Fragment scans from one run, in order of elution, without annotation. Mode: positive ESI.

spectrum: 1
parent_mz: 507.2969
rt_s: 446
mz_array: [114.965,118.957,140.068,156.980,161.013,173.009,175.027,178.018,180.056,183.045,189.043,190.048,191.035,193.038,214.050,237.117,258.103,261.844,331.826,345.208,384.231,386.240,392.410,407.385,427.339,427.405,428.341,429.347,441.179,459.189,461.193,462.178,464.193,464.241,483.856,493.427]
intensity_array: [0.090,0.070,0.054,0.075,0.075,0.055,0.059,0.064,0.053,0.055,0.138,0.095,0.058,0.057,0.055,0.076,0.084,0.069,0.070,0.054,0.067,0.073,0.067,0.059,1.000,0.064,0.514,0.101,0.078,0.091,0.169,0.054,0.070,0.079,0.097,0.067]

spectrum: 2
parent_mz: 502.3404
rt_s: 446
mz_array: [89.059,97.099,133.085,161.010,173.011,176.005,189.043,195.123,201.015,203.053,259.110,285.181,289.126,299.284,309.281,313.185,317.318,340.222,352.355,359.231,360.216,403.826,405.359,406.367,419.239,422.390,437.184,457.193,459.197,460.191,462.186,480.205,480.268,486.330,493.855,502.335]
intensity_array: [0.248,0.216,0.312,0.220,0.229,0.234,0.440,0.619,0.243,0.216,0.225,0.243,0.216,0.229,0.206,0.216,0.261,0.303,0.206,0.789,0.229,0.239,1.000,0.271,0.252,0.330,0.239,0.665,0.330,0.284,0.239,0.229,0.229,0.229,0.271,0.261]

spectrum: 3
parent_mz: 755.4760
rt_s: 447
mz_array: [131.109,169.194,177.107,209.083,223.830,293.296,301.244,304.319,305.315,309.092,309.276,309.336,310.280,310.327,311.277,311.290,311.301,312.379,350.302,365.815,385.276,386.271,387.308,389.237,390.224,391.239,392.237,407.209,425.207,446.253,469.339,541.360,595.166,711.947,713.946,719.380]
intensity_array: [0.029,0.038,0.035,0.029,0.028,0.040,0.056,0.053,0.028,0.060,1.000,0.062,0.151,0.040,0.039,0.029,0.026,0.037,0.036,0.064,0.036,0.027,0.036,0.194,0.062,0.085,0.033,0.029,0.027,0.029,0.027,0.040,0.039,0.031,0.040,0.028]

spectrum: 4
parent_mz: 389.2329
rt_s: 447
mz_array: [103.051,149.024,194.799,206.201,207.035,209.860,254.320,296.248,307.668,308.341,308.984,309.276,309.776,310.152,310.180,310.280,311.277,313.318,315.179,317.895,323.127,355.073,387.222]
intensity_array: [0.033,0.114,0.029,0.053,0.043,0.034,0.036,0.028,0.032,0.025,0.021,1.000,0.028,0.031,0.031,0.308,0.042,0.022,0.034,0.037,0.026,0.046,0.035]

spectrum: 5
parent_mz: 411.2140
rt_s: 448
mz_array: [101.059,142.937,145.846,188.008,188.109,190.121,210.113,212.210,275.179,285.279,287.294,296.696,307.187,353.162,403.966,405.277,405.658,411.216]
intensity_array: [0.065,0.304,0.024,0.058,0.082,0.020,0.081,0.071,0.078,0.052,0.026,0.078,0.097,0.082,0.033,0.072,0.037,1.000]

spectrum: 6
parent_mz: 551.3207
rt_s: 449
mz_array: [87.044,88.049,100.943,102.896,117.085,127.146,169.191,219.127,247.937,257.261,263.142,314.738,368.225,400.887,424.891,442.854,449.378,451.387,468.422,470.960,471.184,471.219,471.309,471.367,471.430,472.268,472.368,472.454,473.375,497.236,506.370,509.444,523.407,528.399,537.393,537.456]
intensity_array: [0.189,0.032,0.028,0.036,0.049,0.030,0.033,0.048,0.040,0.030,0.041,0.035,0.034,0.037,0.030,0.034,0.039,0.030,0.035,0.030,0.030,0.033,0.038,1.000,0.065,0.035,0.448,0.031,0.138,0.031,0.039,0.039,0.028,0.038,0.041,0.059]

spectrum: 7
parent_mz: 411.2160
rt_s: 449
mz_array: [142.937,143.146,144.943,160.167,161.134,225.263,280.068,309.278,323.796,328.214,332.268,344.260,354.751,385.873,396.113,404.230,405.450,405.790,406.908,411.214]
intensity_array: [0.158,0.043,0.051,0.049,0.059,0.062,0.019,0.077,0.040,0.054,0.090,0.030,0.008,0.042,0.086,0.052,0.035,0.080,0.023,1.000]

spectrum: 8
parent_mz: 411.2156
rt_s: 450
mz_array: [108.073,131.086,142.937,214.234,224.122,291.290,307.166,310.352,312.292,325.236,328.254,355.669,372.284,374.316,402.752,411.218]
intensity_array: [0.062,0.042,0.050,0.078,0.066,0.057,0.080,0.041,0.059,0.053,0.038,0.030,0.040,0.071,0.077,1.000]

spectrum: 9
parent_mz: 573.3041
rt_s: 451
mz_array: [177.110,199.095,205.058,239.085,239.868,249.979,288.998,299.112,302.208,343.320,361.269,380.976,389.239,392.261,411.202,412.235,449.328,453.357,454.366,491.261,493.339,493.409,494.355,494.430,495.129,495.270,511.424,511.505,528.911,530.875,551.878,570.423,573.303]
intensity_array: [0.072,0.063,0.040,0.073,0.027,0.059,0.059,0.061,0.072,0.046,0.053,0.051,0.052,0.042,0.038,0.059,0.063,0.043,0.062,0.042,0.114,0.094,0.030,0.056,0.036,0.042,0.041,0.043,0.088,0.056,0.030,0.030,1.000]

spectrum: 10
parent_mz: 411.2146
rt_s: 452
mz_array: [127.155,142.937,195.118,196.124,209.077,225.037,270.078,280.155,331.254,350.153,355.021,364.310,370.204,372.767,411.215]
intensity_array: [0.041,0.229,0.072,0.094,0.087,0.039,0.072,0.080,0.087,0.073,0.081,0.100,0.034,0.072,1.000]

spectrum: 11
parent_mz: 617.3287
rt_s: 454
mz_array: [79.075,168.105,177.125,233.133,254.117,265.096,297.101,309.127,309.278,336.204,337.119,338.135,393.293,411.211,413.212,441.207,451.176,453.205,453.349,458.315,471.168,498.390,498.456,499.371,530.160,531.126,537.435,538.436,548.181,554.304,557.248,568.520,570.380,571.814,572.413,617.332]
intensity_array: [0.080,0.131,0.148,0.091,0.089,0.066,0.097,0.068,0.093,0.089,0.095,0.077,0.128,0.128,0.077,0.069,0.117,0.077,0.066,0.080,0.073,0.161,0.086,0.071,0.077,0.093,0.071,0.075,0.080,0.100,0.119,0.066,0.109,0.084,0.064,1.000]

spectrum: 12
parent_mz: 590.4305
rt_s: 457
mz_array: [89.063,99.114,133.087,141.165,155.097,177.115,178.127,207.050,236.163,244.145,249.078,263.158,299.299,343.335,360.277,387.343,414.223,423.741,455.243,491.296,493.411,494.432,509.578,510.436,510.489,511.433,512.438,533.149,540.851,541.895,542.410,545.299,572.347,584.592,588.424,590.432]
intensity_array: [0.260,0.160,0.236,0.146,0.226,0.198,0.194,0.146,0.149,0.205,0.226,0.146,0.264,0.146,0.212,0.146,0.257,0.177,0.285,0.219,0.622,0.243,0.160,1.000,0.149,0.451,0.288,0.163,0.160,0.201,0.194,0.181,0.174,0.156,0.191,0.774]

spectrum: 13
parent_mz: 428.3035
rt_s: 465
mz_array: [89.060,89.084,99.120,107.069,126.985,148.965,150.115,168.048,169.044,181.941,187.028,279.224,282.235,305.204,309.277,315.129,324.325,325.092,325.328,326.279,328.974,331.320,332.325,333.324,348.356,353.311,354.321,361.822,391.084,408.875,411.281,412.292,413.289,426.298,428.303]
intensity_array: [0.158,0.095,0.132,1.000,0.108,0.168,0.039,0.116,0.129,0.163,0.442,0.063,0.147,0.063,0.116,0.071,0.561,0.197,0.203,0.061,0.034,0.692,0.266,0.097,0.116,0.089,0.111,0.074,0.063,0.071,0.132,0.132,0.124,0.134,0.082]

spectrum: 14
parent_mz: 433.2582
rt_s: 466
mz_array: [106.045,249.005,296.806,331.178,331.264,334.100,336.295,349.930,353.302,353.374,353.412,353.711,354.308,355.054,355.201,355.309,356.145,387.840,409.289,416.345,422.693,433.257]
intensity_array: [0.020,0.063,0.081,0.046,0.029,0.037,0.076,0.032,1.000,0.026,0.075,0.040,0.373,0.062,0.037,0.130,0.029,0.058,0.050,0.059,0.027,0.070]

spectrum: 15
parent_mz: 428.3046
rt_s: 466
mz_array: [107.070,108.073,168.038,184.889,187.029,205.055,225.251,233.024,253.034,267.874,309.330,321.382,324.328,325.329,331.322,332.321,333.323,333.958,359.304,386.224,411.274,412.283,426.310,428.307]
intensity_array: [1.000,0.287,0.249,0.172,0.469,0.316,0.211,0.254,0.072,0.234,0.057,0.153,0.569,0.316,0.780,0.507,0.191,0.115,0.273,0.230,0.215,0.239,0.244,0.215]

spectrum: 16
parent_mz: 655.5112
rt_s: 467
mz_array: [82.889,97.105,146.096,175.012,176.105,177.117,184.165,209.011,257.254,278.891,291.222,315.154,318.278,319.272,325.239,337.099,339.251,339.315,340.254,340.339,340.398,341.254,351.218,370.659,372.744,379.332,410.758,455.285,467.248,497.307,499.265,513.210,573.444,611.327,611.459,638.343]
intensity_array: [0.052,0.052,0.041,0.032,0.044,0.043,0.041,0.043,0.045,0.041,0.038,0.050,0.036,0.036,0.038,0.043,1.000,0.053,0.337,0.057,0.040,0.117,0.037,0.041,0.050,0.036,0.044,0.035,0.035,0.037,0.065,0.056,0.049,0.039,0.033,0.036]

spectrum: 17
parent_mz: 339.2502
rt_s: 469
mz_array: [187.026,195.082,296.316,325.321,339.250]
intensity_array: [0.202,0.236,0.343,0.326,1.000]

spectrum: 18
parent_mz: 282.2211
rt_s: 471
mz_array: [134.098,163.151,177.162,210.131,211.131,224.137,265.232,265.258,282.222]
intensity_array: [0.104,0.102,0.085,0.109,0.071,0.068,0.064,0.078,1.000]

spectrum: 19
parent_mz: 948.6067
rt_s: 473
mz_array: [205.009,331.256,350.358,377.387,379.321,392.371,392.465,397.329,398.331,398.375,399.340,400.338,410.767,415.296,420.371,441.357,472.380,473.324,474.317,476.359,477.289,477.356,478.287,479.274,494.247,495.296,496.292,499.266,500.274,511.392,543.304,544.292,587.344,716.242,874.598,914.895]
intensity_array: [0.048,0.054,0.050,0.046,0.064,0.057,0.060,1.000,0.212,0.044,0.060,0.052,0.061,0.044,0.054,0.093,0.045,0.051,0.054,0.063,0.619,0.076,0.218,0.088,0.045,0.064,0.048,0.290,0.081,0.084,0.101,0.100,0.060,0.060,0.046,0.058]

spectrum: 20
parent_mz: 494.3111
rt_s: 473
mz_array: [177.112,229.153,241.117,282.218,283.730,298.785,299.222,314.206,315.211,387.282,394.370,397.206,397.328,397.412,398.080,398.330,399.344,400.696,400.843,413.296,432.303,453.179,455.947,458.153,461.183,469.352,477.023,477.283,477.375,477.875,478.286,478.389,479.289,479.397,480.403,481.070]
intensity_array: [0.068,0.027,0.039,0.033,0.036,0.027,0.075,0.034,0.027,0.039,0.045,0.045,1.000,0.063,0.027,0.286,0.031,0.027,0.027,0.074,0.053,0.039,0.048,0.042,0.037,0.038,0.050,0.519,0.045,0.027,0.095,0.053,0.039,0.033,0.038,0.041]

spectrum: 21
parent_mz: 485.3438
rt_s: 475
mz_array: [84.069,127.156,151.093,212.932,306.292,368.149,373.163,375.371,377.419,445.351,481.664,483.284,485.346]
intensity_array: [0.023,0.239,0.064,0.269,0.102,0.178,0.205,0.258,0.182,0.102,0.102,0.159,1.000]

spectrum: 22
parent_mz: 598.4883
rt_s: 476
mz_array: [117.106,124.081,133.090,134.087,135.086,141.162,166.090,221.032,251.036,282.285,301.272,305.031,311.242,327.210,341.775,349.224,370.273,372.234,380.286,392.194,397.336,441.354,455.247,472.294,475.280,517.389,521.363,537.440,543.291,579.326,581.464,582.462,592.919,593.414,595.235,598.486]
intensity_array: [0.338,0.318,0.596,0.338,0.283,0.258,0.308,0.237,0.247,0.268,0.354,0.247,0.273,0.263,0.288,0.273,0.278,0.344,0.379,0.252,0.242,0.298,0.374,0.258,0.232,0.278,0.258,0.222,0.328,0.222,0.348,0.465,0.510,0.298,0.268,1.000]

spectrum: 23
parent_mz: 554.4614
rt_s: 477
mz_array: [89.061,127.144,133.085,160.975,169.021,177.113,205.012,218.048,226.040,227.027,239.151,251.042,254.044,254.142,255.163,285.007,299.059,327.194,355.069,357.064,361.028,363.794,385.787,442.364,472.289,475.291,476.291,477.297,478.293,485.392,515.871,537.443,538.440,549.401,552.387,554.460]
intensity_array: [0.190,0.168,0.344,0.179,0.160,0.204,0.174,0.177,0.179,0.216,0.188,0.297,0.165,0.190,0.193,0.543,0.336,0.339,0.224,0.193,0.202,0.177,0.193,0.204,0.219,0.630,0.294,0.179,0.162,0.160,0.160,0.697,0.185,0.177,0.190,1.000]

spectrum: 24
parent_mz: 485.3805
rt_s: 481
mz_array: [89.057,117.091,130.974,163.078,177.110,194.131,201.179,253.085,260.783,262.008,313.202,338.340,341.154,341.874,342.731,367.779,378.338,378.454,378.760,380.158,380.388,380.441,380.712,380.860,381.392,382.392,384.017,407.201,429.683,439.321,465.338,469.537,474.353,480.333,483.453,485.380]
intensity_array: [0.076,0.112,0.088,0.116,0.090,0.040,0.075,0.055,0.091,0.063,0.034,0.033,0.076,0.081,0.052,0.040,0.058,0.040,0.060,0.049,1.000,0.064,0.033,0.033,0.528,0.119,0.067,0.030,0.061,0.091,0.078,0.087,0.087,0.048,0.127,0.940]

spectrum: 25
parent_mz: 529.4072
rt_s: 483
mz_array: [149.023,157.104,171.996,207.104,213.928,289.136,293.163,324.146,404.150,429.246,466.222,469.262,494.319,502.922,526.423,527.358,527.429,529.409]
intensity_array: [0.128,0.042,0.051,0.079,0.106,0.055,0.101,0.097,0.090,0.051,0.070,0.079,0.092,0.064,0.033,0.086,0.082,1.000]

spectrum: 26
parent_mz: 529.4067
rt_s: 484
mz_array: [91.053,136.072,206.906,237.120,288.846,295.069,298.229,427.267,427.366,441.315,485.190,523.262,525.196,527.175,527.415,527.755,529.402]
intensity_array: [0.186,0.173,0.134,0.093,0.167,0.192,0.126,0.123,0.104,0.131,0.082,0.129,0.099,0.104,0.129,0.063,1.000]

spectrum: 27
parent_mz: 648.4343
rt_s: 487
mz_array: [97.031,117.091,127.151,133.086,162.102,173.119,177.117,184.209,184.884,221.144,225.257,244.845,252.882,269.291,290.880,301.213,311.284,313.307,327.205,349.254,356.964,357.328,392.938,395.227,510.880,551.448,551.566,552.460,566.616,568.478,568.566,569.480,572.704,573.434,597.860,633.986]
intensity_array: [0.131,0.144,0.141,0.260,0.136,0.141,0.136,0.136,0.123,0.154,0.123,0.176,0.164,0.149,0.121,0.156,0.151,0.189,0.116,0.111,0.131,0.113,0.108,0.116,0.111,0.292,0.217,0.254,0.131,1.000,0.154,0.521,0.139,0.333,0.103,0.118]

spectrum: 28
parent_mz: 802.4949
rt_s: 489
mz_array: [117.089,205.115,252.023,270.310,286.812,309.288,486.983,511.403,555.461,563.440,576.377,626.321,630.387,631.346,639.524,642.166,663.509,675.357,687.506,700.548,701.562,701.623,702.562,702.676,705.430,705.514,705.600,705.710,706.390,706.514,707.327,707.516,710.593,713.712,750.557,802.485]
intensity_array: [0.040,0.044,0.033,0.043,0.039,0.036,0.034,0.040,0.035,0.037,0.029,0.033,0.033,0.031,0.036,0.034,0.054,0.063,0.056,0.036,0.032,0.031,0.034,0.045,0.043,1.000,0.030,0.031,0.045,0.590,0.054,0.094,0.032,0.029,0.031,0.036]

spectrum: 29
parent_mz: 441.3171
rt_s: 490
mz_array: [168.038,195.123,206.109,206.992,264.850,266.172,272.836,304.163,317.807,332.808,351.680,360.817,402.285,425.223,431.267,435.870,438.513,439.334,439.375,439.509]
intensity_array: [0.551,1.000,0.391,0.681,0.478,0.507,0.551,0.754,0.739,0.275,0.493,0.188,0.449,0.580,0.420,0.377,0.695,0.464,0.493,0.536]

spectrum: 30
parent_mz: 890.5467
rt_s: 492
mz_array: [238.902,242.842,245.969,259.943,283.014,309.281,373.044,430.140,432.787,472.912,479.319,528.879,544.287,549.336,560.989,600.444,614.728,627.615,632.365,657.027,718.719,719.398,728.746,764.426,790.614,793.560,793.801,794.561,795.570,796.357,797.580,798.794,820.794,830.132,855.578,874.519]
intensity_array: [0.351,0.200,0.211,0.211,0.168,0.373,0.254,0.254,0.292,0.178,0.189,0.243,0.195,0.297,0.162,0.211,0.227,0.216,0.178,0.162,0.243,0.260,0.178,0.178,0.368,1.000,0.227,0.708,0.319,0.216,0.341,0.178,0.141,0.351,0.308,0.232]

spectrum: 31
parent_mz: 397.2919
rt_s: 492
mz_array: [118.988,140.071,158.961,159.124,186.862,196.113,196.896,199.002,228.876,246.861,258.119,296.296,297.303,297.344,301.876,310.811,316.737,335.300,337.791,342.775,347.165,352.355,359.123,374.893,389.694,395.215,395.310,397.293]
intensity_array: [0.103,0.109,0.107,0.127,0.072,0.066,0.082,0.096,0.072,0.111,0.086,0.103,0.082,0.029,0.086,0.086,0.078,0.031,0.049,0.082,0.090,0.121,0.084,0.029,0.099,0.086,0.119,1.000]

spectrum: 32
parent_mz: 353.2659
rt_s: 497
mz_array: [77.003,95.017,101.041,112.074,113.082,131.086,159.122,162.905,167.109,212.851,215.198,216.875,216.922,222.043,226.961,265.232,284.859,285.118,286.829,295.168,310.271,311.144,313.286,314.794,315.285,315.313,320.324,320.819,328.949,331.300,331.344,332.308,349.311,353.266]
intensity_array: [0.649,0.546,0.495,0.175,0.433,0.608,0.639,0.320,0.608,0.412,0.412,0.670,0.309,0.454,0.464,0.268,0.340,0.454,0.505,0.175,0.412,0.680,0.608,0.320,0.299,0.402,0.474,0.299,0.557,0.948,0.567,1.000,0.485,0.959]

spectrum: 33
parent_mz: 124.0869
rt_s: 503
mz_array: [83.063,124.087]
intensity_array: [0.168,1.000]

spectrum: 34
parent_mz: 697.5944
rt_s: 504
mz_array: [134.036,175.094,175.136,188.974,215.142,242.839,247.249,301.144,302.709,309.286,337.269,337.309,343.792,348.827,353.309,354.313,366.260,366.975,367.283,367.349,368.283,369.294,377.202,412.792,413.313,429.378,447.291,488.340,535.649,559.808,635.439,654.985,657.027,681.574,694.344,694.621]
intensity_array: [0.151,0.243,0.158,0.151,0.292,0.144,0.211,0.211,0.250,0.123,0.144,0.144,0.172,0.155,0.155,0.148,0.109,0.134,1.000,0.130,0.433,0.106,0.144,0.155,0.123,0.137,0.116,0.180,0.109,0.102,0.162,0.176,0.183,0.123,0.151,0.123]

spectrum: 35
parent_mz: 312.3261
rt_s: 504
mz_array: [86.105,91.051,107.968,140.931,168.035,184.203,209.097,249.922,256.260,269.295,269.892,310.313,312.326]
intensity_array: [0.618,0.373,0.573,0.609,0.427,0.527,0.491,0.318,0.273,0.336,0.446,0.446,1.000]

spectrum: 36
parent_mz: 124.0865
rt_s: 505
mz_array: [117.884,124.088]
intensity_array: [0.148,1.000]

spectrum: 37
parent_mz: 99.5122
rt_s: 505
mz_array: [99.511]
intensity_array: [1.000]

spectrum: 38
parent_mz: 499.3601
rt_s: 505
mz_array: [123.119,175.028,185.146,190.901,200.067,210.113,212.097,216.913,219.984,227.954,246.044,285.819,332.924,342.816,356.799,382.145,394.403,395.398,400.991,404.809,433.193,439.247,452.752,497.427,497.464,499.362]
intensity_array: [0.113,0.119,0.014,0.077,0.063,0.095,0.095,0.088,0.115,0.104,0.142,0.131,0.063,0.065,0.090,0.101,0.259,0.081,0.074,0.083,0.162,0.068,0.043,0.072,0.090,1.000]

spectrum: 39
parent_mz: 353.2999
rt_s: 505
mz_array: [77.006,113.080,117.958,136.076,147.088,149.098,181.952,185.076,198.857,216.948,218.912,294.291,300.858,310.285,313.294,313.917,318.772,321.753,324.322,331.301,332.308,333.305,337.313,349.322,350.306,351.252]
intensity_array: [0.816,0.724,0.710,1.000,0.776,0.579,0.816,0.658,0.789,0.237,0.500,0.605,0.776,0.461,0.434,0.763,0.329,0.592,0.368,0.618,0.197,0.618,0.513,0.684,0.342,0.408]

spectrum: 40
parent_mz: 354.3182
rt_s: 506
mz_array: [77.004,89.041,101.045,113.080,115.059,131.088,147.088,207.210,272.764,292.806,292.925,302.149,313.174,313.299,314.326,324.333,330.025,331.300,331.338,331.913,332.195,332.298,332.348,333.280,333.378,340.904,345.327]
intensity_array: [0.332,0.322,0.307,0.109,0.198,0.317,0.228,0.198,0.361,0.203,0.243,0.213,0.178,0.297,0.248,0.257,0.129,1.000,0.302,0.188,0.109,0.218,0.049,0.183,0.401,0.213,0.262]

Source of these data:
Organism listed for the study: Homo sapiens
MS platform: maXis
Material: personal beauty product
Method: UPLC-Q-TOF maXis positive mode
Data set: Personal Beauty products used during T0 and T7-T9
